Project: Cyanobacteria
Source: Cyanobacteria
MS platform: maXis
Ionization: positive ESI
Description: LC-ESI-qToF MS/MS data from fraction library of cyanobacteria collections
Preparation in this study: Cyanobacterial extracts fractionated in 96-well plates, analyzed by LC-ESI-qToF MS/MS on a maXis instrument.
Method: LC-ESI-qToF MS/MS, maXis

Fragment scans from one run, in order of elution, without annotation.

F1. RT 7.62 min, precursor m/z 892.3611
| m/z | rel. int. |
|---|---|
| 367.139 | 8 |
| 454.173 | 8 |
| 539.215 | 15 |
| 555.187 | 8 |
| 573.181 | 8 |
| 626.252 | 12 |
| 850.358 | 10 |
| 889.857 | 16 |
| 890.381 | 11 |
| 892.365 | 100 |

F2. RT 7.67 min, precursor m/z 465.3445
| m/z | rel. int. |
|---|---|
| 220.945 | 2 |
| 247.088 | 2 |
| 279.906 | 1 |
| 327.927 | 2 |
| 340.159 | 2 |
| 411.803 | 2 |
| 434.262 | 1 |
| 463.298 | 3 |
| 463.784 | 2 |
| 465.346 | 100 |

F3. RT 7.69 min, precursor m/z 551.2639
| m/z | rel. int. |
|---|---|
| 435.219 | 9 |
| 449.197 | 4 |
| 460.232 | 8 |
| 461.230 | 5 |
| 463.212 | 7 |
| 523.271 | 4 |
| 524.271 | 6 |
| 533.256 | 17 |
| 534.262 | 8 |
| 551.265 | 100 |

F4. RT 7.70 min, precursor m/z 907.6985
| m/z | rel. int. |
|---|---|
| 465.346 | 100 |
| 466.347 | 34 |
| 466.532 | 3 |
| 467.349 | 13 |

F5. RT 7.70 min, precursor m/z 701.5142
| m/z | rel. int. |
|---|---|
| 191.106 | 10 |
| 192.073 | 10 |
| 362.933 | 11 |
| 370.296 | 11 |
| 465.349 | 10 |
| 567.247 | 21 |
| 569.258 | 21 |
| 654.352 | 11 |
| 698.287 | 18 |
| 701.514 | 100 |

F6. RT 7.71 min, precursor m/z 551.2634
| m/z | rel. int. |
|---|---|
| 421.197 | 4 |
| 464.218 | 5 |
| 477.238 | 4 |
| 495.272 | 4 |
| 523.268 | 4 |
| 524.280 | 6 |
| 533.255 | 8 |
| 534.255 | 6 |
| 549.372 | 4 |
| 551.265 | 100 |

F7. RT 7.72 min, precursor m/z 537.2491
| m/z | rel. int. |
|---|---|
| 236.143 | 11 |
| 317.149 | 11 |
| 421.197 | 10 |
| 432.236 | 11 |
| 436.248 | 17 |
| 437.228 | 15 |
| 449.214 | 12 |
| 510.252 | 14 |
| 535.321 | 25 |
| 537.248 | 100 |

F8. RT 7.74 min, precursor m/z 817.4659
| m/z | rel. int. |
|---|---|
| 182.162 | 11 |
| 193.081 | 8 |
| 245.124 | 9 |
| 417.062 | 9 |
| 417.155 | 9 |
| 461.199 | 8 |
| 499.200 | 8 |
| 539.228 | 8 |
| 815.510 | 40 |
| 817.471 | 100 |

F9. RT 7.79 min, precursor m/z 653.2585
| m/z | rel. int. |
|---|---|
| 299.190 | 5 |
| 493.216 | 10 |
| 503.208 | 5 |
| 504.209 | 5 |
| 552.237 | 37 |
| 553.238 | 12 |
| 554.254 | 7 |
| 625.266 | 6 |
| 649.426 | 6 |
| 653.261 | 100 |

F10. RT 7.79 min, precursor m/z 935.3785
| m/z | rel. int. |
|---|---|
| 155.070 | 15 |
| 367.138 | 15 |
| 555.163 | 11 |
| 625.231 | 11 |
| 711.295 | 12 |
| 815.336 | 10 |
| 892.366 | 11 |
| 932.877 | 14 |
| 933.410 | 13 |
| 935.379 | 100 |

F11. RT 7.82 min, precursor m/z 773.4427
| m/z | rel. int. |
|---|---|
| 149.057 | 6 |
| 217.104 | 7 |
| 299.194 | 9 |
| 381.171 | 7 |
| 483.385 | 7 |
| 604.789 | 7 |
| 651.398 | 9 |
| 705.366 | 7 |
| 771.498 | 15 |
| 773.444 | 100 |

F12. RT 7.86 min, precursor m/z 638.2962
| m/z | rel. int. |
|---|---|
| 465.229 | 21 |
| 501.226 | 20 |
| 502.231 | 18 |
| 520.259 | 20 |
| 530.254 | 20 |
| 546.249 | 17 |
| 620.287 | 100 |
| 621.283 | 62 |
| 635.448 | 14 |
| 638.298 | 90 |

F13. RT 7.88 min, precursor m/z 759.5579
| m/z | rel. int. |
|---|---|
| 161.056 | 5 |
| 297.227 | 6 |
| 332.243 | 6 |
| 374.906 | 6 |
| 514.307 | 5 |
| 561.862 | 6 |
| 659.377 | 6 |
| 670.205 | 5 |
| 694.635 | 6 |
| 759.562 | 100 |

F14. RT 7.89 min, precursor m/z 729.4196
| m/z | rel. int. |
|---|---|
| 150.100 | 7 |
| 157.072 | 6 |
| 223.140 | 7 |
| 245.118 | 7 |
| 287.164 | 6 |
| 438.865 | 9 |
| 645.337 | 7 |
| 711.325 | 8 |
| 727.470 | 16 |
| 729.421 | 100 |

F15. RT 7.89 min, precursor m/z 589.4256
| m/z | rel. int. |
|---|---|
| 271.105 | 11 |
| 290.167 | 9 |
| 307.219 | 9 |
| 317.210 | 12 |
| 405.278 | 9 |
| 406.850 | 9 |
| 439.712 | 10 |
| 441.199 | 14 |
| 549.061 | 9 |
| 589.429 | 100 |

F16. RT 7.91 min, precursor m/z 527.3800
| m/z | rel. int. |
|---|---|
| 148.076 | 4 |
| 150.090 | 3 |
| 178.070 | 4 |
| 372.201 | 3 |
| 495.356 | 4 |
| 497.367 | 5 |
| 498.375 | 7 |
| 524.813 | 3 |
| 525.287 | 18 |
| 527.380 | 100 |

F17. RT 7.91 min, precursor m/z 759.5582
| m/z | rel. int. |
|---|---|
| 131.090 | 5 |
| 155.073 | 5 |
| 343.241 | 5 |
| 417.232 | 5 |
| 488.874 | 5 |
| 645.453 | 6 |
| 657.364 | 6 |
| 689.466 | 5 |
| 756.458 | 5 |
| 759.556 | 100 |

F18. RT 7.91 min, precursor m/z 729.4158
| m/z | rel. int. |
|---|---|
| 105.034 | 6 |
| 253.130 | 7 |
| 265.968 | 6 |
| 269.067 | 6 |
| 364.145 | 6 |
| 607.381 | 7 |
| 613.739 | 7 |
| 727.451 | 8 |
| 727.547 | 10 |
| 729.416 | 100 |

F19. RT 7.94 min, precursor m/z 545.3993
| m/z | rel. int. |
|---|---|
| 137.133 | 5 |
| 241.037 | 8 |
| 349.824 | 5 |
| 382.200 | 5 |
| 418.705 | 8 |
| 481.252 | 9 |
| 496.783 | 6 |
| 541.934 | 7 |
| 543.349 | 15 |
| 545.402 | 100 |

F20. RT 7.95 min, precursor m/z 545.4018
| m/z | rel. int. |
|---|---|
| 226.949 | 3 |
| 232.127 | 4 |
| 369.255 | 3 |
| 379.153 | 3 |
| 403.230 | 5 |
| 541.949 | 3 |
| 542.449 | 3 |
| 542.584 | 4 |
| 543.353 | 10 |
| 545.402 | 100 |

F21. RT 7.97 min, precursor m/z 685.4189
| m/z | rel. int. |
|---|---|
| 223.098 | 22 |
| 231.082 | 26 |
| 275.092 | 21 |
| 289.266 | 21 |
| 371.166 | 21 |
| 376.182 | 27 |
| 407.175 | 22 |
| 533.328 | 24 |
| 672.371 | 24 |
| 683.436 | 100 |

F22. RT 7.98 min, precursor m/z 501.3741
| m/z | rel. int. |
|---|---|
| 247.213 | 7 |
| 270.234 | 6 |
| 329.243 | 6 |
| 380.704 | 6 |
| 417.822 | 6 |
| 435.166 | 8 |
| 485.365 | 8 |
| 496.819 | 6 |
| 497.809 | 6 |
| 501.374 | 100 |

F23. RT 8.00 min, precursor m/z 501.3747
| m/z | rel. int. |
|---|---|
| 167.112 | 4 |
| 189.127 | 3 |
| 208.059 | 4 |
| 226.945 | 6 |
| 298.157 | 3 |
| 393.902 | 4 |
| 400.132 | 3 |
| 421.135 | 4 |
| 498.220 | 4 |
| 501.373 | 100 |

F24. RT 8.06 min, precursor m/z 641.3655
| m/z | rel. int. |
|---|---|
| 149.058 | 5 |
| 158.031 | 4 |
| 167.138 | 5 |
| 232.072 | 4 |
| 363.142 | 5 |
| 414.853 | 5 |
| 462.019 | 5 |
| 638.765 | 7 |
| 639.405 | 14 |
| 641.364 | 100 |

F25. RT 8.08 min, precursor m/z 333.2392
| m/z | rel. int. |
|---|---|
| 148.117 | 9 |
| 153.001 | 11 |
| 209.100 | 11 |
| 214.913 | 9 |
| 258.111 | 12 |
| 313.277 | 10 |
| 331.101 | 12 |
| 331.128 | 11 |
| 331.223 | 71 |
| 333.240 | 100 |

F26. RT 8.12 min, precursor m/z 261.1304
| m/z | rel. int. |
|---|---|
| 125.139 | 10 |
| 188.150 | 9 |
| 189.085 | 9 |
| 226.162 | 8 |
| 231.164 | 9 |
| 242.136 | 8 |
| 258.275 | 8 |
| 259.075 | 17 |
| 259.187 | 9 |
| 261.133 | 100 |

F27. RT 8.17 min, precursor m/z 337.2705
| m/z | rel. int. |
|---|---|
| 170.997 | 4 |
| 187.007 | 4 |
| 213.876 | 4 |
| 257.114 | 4 |
| 267.135 | 4 |
| 275.121 | 4 |
| 290.130 | 6 |
| 321.239 | 4 |
| 335.257 | 6 |
| 337.272 | 100 |

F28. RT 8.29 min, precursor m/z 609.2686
| m/z | rel. int. |
|---|---|
| 151.116 | 7 |
| 476.218 | 13 |
| 477.223 | 10 |
| 486.248 | 8 |
| 531.240 | 8 |
| 550.260 | 10 |
| 559.229 | 9 |
| 592.261 | 16 |
| 607.303 | 9 |
| 609.271 | 100 |

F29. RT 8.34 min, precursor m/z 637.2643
| m/z | rel. int. |
|---|---|
| 226.953 | 8 |
| 477.228 | 8 |
| 478.227 | 10 |
| 491.205 | 20 |
| 492.210 | 11 |
| 501.235 | 6 |
| 536.243 | 25 |
| 537.244 | 17 |
| 563.225 | 7 |
| 637.265 | 100 |

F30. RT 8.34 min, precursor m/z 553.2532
| m/z | rel. int. |
|---|---|
| 127.034 | 7 |
| 139.044 | 8 |
| 334.853 | 8 |
| 414.294 | 7 |
| 419.187 | 11 |
| 475.298 | 12 |
| 526.314 | 7 |
| 551.347 | 21 |
| 551.465 | 7 |
| 553.255 | 100 |

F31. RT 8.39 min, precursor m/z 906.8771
| m/z | rel. int. |
|---|---|
| 259.122 | 14 |
| 299.113 | 15 |
| 449.186 | 14 |
| 653.292 | 18 |
| 903.348 | 30 |
| 903.565 | 14 |
| 903.906 | 18 |
| 904.353 | 17 |
| 904.414 | 14 |
| 906.882 | 100 |

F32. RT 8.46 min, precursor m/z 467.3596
| m/z | rel. int. |
|---|---|
| 149.024 | 2 |
| 188.086 | 2 |
| 189.140 | 3 |
| 265.959 | 4 |
| 353.860 | 2 |
| 421.871 | 2 |
| 429.257 | 2 |
| 449.354 | 2 |
| 450.405 | 3 |
| 467.360 | 100 |

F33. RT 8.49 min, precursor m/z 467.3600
| m/z | rel. int. |
|---|---|
| 105.069 | 2 |
| 167.994 | 2 |
| 226.949 | 1 |
| 252.982 | 1 |
| 265.965 | 2 |
| 331.935 | 2 |
| 439.770 | 2 |
| 464.362 | 2 |
| 465.316 | 2 |
| 467.358 | 100 |

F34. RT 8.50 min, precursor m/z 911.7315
| m/z | rel. int. |
|---|---|
| 226.957 | 13 |
| 263.207 | 7 |
| 467.362 | 100 |
| 468.366 | 34 |
| 489.328 | 9 |
| 619.928 | 8 |
| 683.251 | 9 |
| 723.869 | 11 |
| 763.399 | 8 |
| 782.794 | 9 |

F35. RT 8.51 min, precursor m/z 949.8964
| m/z | rel. int. |
|---|---|
| 119.087 | 10 |
| 387.146 | 11 |
| 557.235 | 14 |
| 587.229 | 12 |
| 754.325 | 10 |
| 854.843 | 11 |
| 881.371 | 11 |
| 946.925 | 14 |
| 947.959 | 10 |
| 949.898 | 100 |

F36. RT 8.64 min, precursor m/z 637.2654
| m/z | rel. int. |
|---|---|
| 491.244 | 10 |
| 492.245 | 4 |
| 501.229 | 3 |
| 535.232 | 3 |
| 550.258 | 28 |
| 551.261 | 13 |
| 552.266 | 3 |
| 563.230 | 5 |
| 564.229 | 2 |
| 637.268 | 100 |

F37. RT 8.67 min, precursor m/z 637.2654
| m/z | rel. int. |
|---|---|
| 491.242 | 31 |
| 492.250 | 10 |
| 501.225 | 12 |
| 502.231 | 8 |
| 505.256 | 7 |
| 535.232 | 11 |
| 550.259 | 83 |
| 551.262 | 28 |
| 563.228 | 8 |
| 637.266 | 100 |

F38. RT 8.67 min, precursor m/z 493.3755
| m/z | rel. int. |
|---|---|
| 97.068 | 3 |
| 211.117 | 4 |
| 251.128 | 4 |
| 251.191 | 4 |
| 270.311 | 4 |
| 288.930 | 3 |
| 315.331 | 3 |
| 446.525 | 3 |
| 491.301 | 4 |
| 493.377 | 100 |

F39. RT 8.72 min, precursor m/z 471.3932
| m/z | rel. int. |
|---|---|
| 105.071 | 15 |
| 189.139 | 45 |
| 190.123 | 63 |
| 191.126 | 13 |
| 350.301 | 19 |
| 401.297 | 19 |
| 402.305 | 8 |
| 468.546 | 10 |
| 469.255 | 9 |
| 471.393 | 100 |

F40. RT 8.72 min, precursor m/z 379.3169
| m/z | rel. int. |
|---|---|
| 147.060 | 7 |
| 158.984 | 7 |
| 295.199 | 12 |
| 301.211 | 14 |
| 302.214 | 9 |
| 313.201 | 10 |
| 322.156 | 6 |
| 340.177 | 9 |
| 377.188 | 8 |
| 379.317 | 100 |

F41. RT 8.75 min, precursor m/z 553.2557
| m/z | rel. int. |
|---|---|
| 200.167 | 8 |
| 284.157 | 9 |
| 328.946 | 9 |
| 442.244 | 8 |
| 449.189 | 10 |
| 453.346 | 9 |
| 508.285 | 17 |
| 551.266 | 100 |
| 551.351 | 49 |
| 553.253 | 21 |

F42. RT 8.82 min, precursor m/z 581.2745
| m/z | rel. int. |
|---|---|
| 308.721 | 9 |
| 450.240 | 11 |
| 476.224 | 8 |
| 503.226 | 8 |
| 521.260 | 15 |
| 549.252 | 33 |
| 550.251 | 19 |
| 579.241 | 18 |
| 579.351 | 14 |
| 581.275 | 100 |

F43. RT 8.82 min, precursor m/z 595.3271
| m/z | rel. int. |
|---|---|
| 142.087 | 9 |
| 336.293 | 9 |
| 421.248 | 12 |
| 494.259 | 9 |
| 508.274 | 10 |
| 513.449 | 9 |
| 515.300 | 10 |
| 533.497 | 10 |
| 576.456 | 14 |
| 595.320 | 100 |

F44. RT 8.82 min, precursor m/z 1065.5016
| m/z | rel. int. |
|---|---|
| 533.254 | 46 |
| 534.256 | 19 |
| 535.269 | 100 |
| 536.274 | 38 |
| 537.275 | 3 |

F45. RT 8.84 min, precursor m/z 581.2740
| m/z | rel. int. |
|---|---|
| 449.233 | 11 |
| 476.224 | 14 |
| 479.234 | 14 |
| 503.234 | 17 |
| 521.250 | 12 |
| 525.232 | 12 |
| 549.248 | 54 |
| 550.251 | 21 |
| 579.237 | 27 |
| 581.276 | 100 |

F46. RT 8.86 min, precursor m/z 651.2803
| m/z | rel. int. |
|---|---|
| 491.242 | 24 |
| 492.248 | 9 |
| 501.227 | 13 |
| 502.227 | 9 |
| 535.229 | 7 |
| 550.256 | 73 |
| 551.258 | 32 |
| 552.265 | 8 |
| 563.227 | 13 |
| 651.282 | 100 |

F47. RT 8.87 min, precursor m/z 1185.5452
| m/z | rel. int. |
|---|---|
| 533.253 | 3 |
| 534.259 | 3 |
| 535.269 | 26 |
| 536.272 | 15 |
| 538.279 | 2 |
| 550.256 | 13 |
| 551.264 | 3 |
| 651.280 | 100 |
| 652.282 | 50 |
| 653.286 | 12 |

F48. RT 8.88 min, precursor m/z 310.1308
| m/z | rel. int. |
|---|---|
| 207.090 | 18 |
| 215.096 | 11 |
| 236.119 | 12 |
| 251.116 | 100 |
| 252.111 | 22 |
| 253.106 | 18 |
| 259.117 | 18 |
| 264.106 | 11 |
| 269.103 | 12 |
| 273.112 | 42 |

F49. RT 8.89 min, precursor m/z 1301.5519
| m/z | rel. int. |
|---|---|
| 550.254 | 5 |
| 651.282 | 100 |
| 652.284 | 46 |
| 653.286 | 13 |

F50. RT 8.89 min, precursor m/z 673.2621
| m/z | rel. int. |
|---|---|
| 501.229 | 14 |
| 513.225 | 11 |
| 528.252 | 10 |
| 533.252 | 13 |
| 555.236 | 60 |
| 556.238 | 24 |
| 557.235 | 9 |
| 670.457 | 8 |
| 671.304 | 9 |
| 673.262 | 100 |

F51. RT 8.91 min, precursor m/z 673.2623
| m/z | rel. int. |
|---|---|
| 469.237 | 10 |
| 501.231 | 15 |
| 513.222 | 21 |
| 528.261 | 13 |
| 529.244 | 12 |
| 533.251 | 22 |
| 534.259 | 12 |
| 541.215 | 10 |
| 555.240 | 45 |
| 673.263 | 100 |

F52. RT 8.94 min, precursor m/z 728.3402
| m/z | rel. int. |
|---|---|
| 465.225 | 18 |
| 504.248 | 12 |
| 622.318 | 18 |
| 634.309 | 36 |
| 651.315 | 14 |
| 710.333 | 100 |
| 711.336 | 60 |
| 712.333 | 16 |
| 725.444 | 14 |
| 728.343 | 28 |

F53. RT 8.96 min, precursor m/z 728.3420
| m/z | rel. int. |
|---|---|
| 252.875 | 18 |
| 485.234 | 14 |
| 488.213 | 14 |
| 501.234 | 17 |
| 623.330 | 15 |
| 634.317 | 33 |
| 635.313 | 18 |
| 710.332 | 100 |
| 711.335 | 20 |
| 728.340 | 23 |

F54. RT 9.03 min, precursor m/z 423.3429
| m/z | rel. int. |
|---|---|
| 151.076 | 7 |
| 159.131 | 6 |
| 163.110 | 7 |
| 209.068 | 6 |
| 253.191 | 7 |
| 291.154 | 7 |
| 304.132 | 6 |
| 420.281 | 8 |
| 421.337 | 9 |
| 423.343 | 100 |

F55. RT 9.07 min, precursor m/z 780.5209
| m/z | rel. int. |
|---|---|
| 201.169 | 4 |
| 216.905 | 4 |
| 320.273 | 4 |
| 378.219 | 4 |
| 381.295 | 5 |
| 423.351 | 6 |
| 424.350 | 7 |
| 469.260 | 4 |
| 510.410 | 4 |
| 780.524 | 100 |

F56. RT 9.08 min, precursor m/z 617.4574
| m/z | rel. int. |
|---|---|
| 158.961 | 9 |
| 181.137 | 10 |
| 221.155 | 9 |
| 241.056 | 9 |
| 275.124 | 10 |
| 481.794 | 10 |
| 614.427 | 12 |
| 615.345 | 15 |
| 615.501 | 11 |
| 617.460 | 100 |

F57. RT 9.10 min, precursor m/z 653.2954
| m/z | rel. int. |
|---|---|
| 465.227 | 19 |
| 479.251 | 11 |
| 481.264 | 13 |
| 552.260 | 10 |
| 565.242 | 47 |
| 566.246 | 32 |
| 650.458 | 11 |
| 651.275 | 10 |
| 651.439 | 10 |
| 653.298 | 100 |

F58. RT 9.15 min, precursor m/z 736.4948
| m/z | rel. int. |
|---|---|
| 151.133 | 6 |
| 158.963 | 8 |
| 396.268 | 6 |
| 469.279 | 10 |
| 511.289 | 13 |
| 622.158 | 6 |
| 699.977 | 10 |
| 733.528 | 7 |
| 734.472 | 8 |
| 736.492 | 100 |

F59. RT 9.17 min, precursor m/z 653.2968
| m/z | rel. int. |
|---|---|
| 465.228 | 9 |
| 479.244 | 2 |
| 480.251 | 6 |
| 503.245 | 3 |
| 521.257 | 3 |
| 537.249 | 2 |
| 565.246 | 37 |
| 566.247 | 14 |
| 567.250 | 3 |
| 653.299 | 100 |

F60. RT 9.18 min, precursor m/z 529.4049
| m/z | rel. int. |
|---|---|
| 108.052 | 9 |
| 126.053 | 8 |
| 210.120 | 8 |
| 229.032 | 9 |
| 451.280 | 7 |
| 492.817 | 7 |
| 525.304 | 7 |
| 527.196 | 7 |
| 527.493 | 7 |
| 529.406 | 100 |
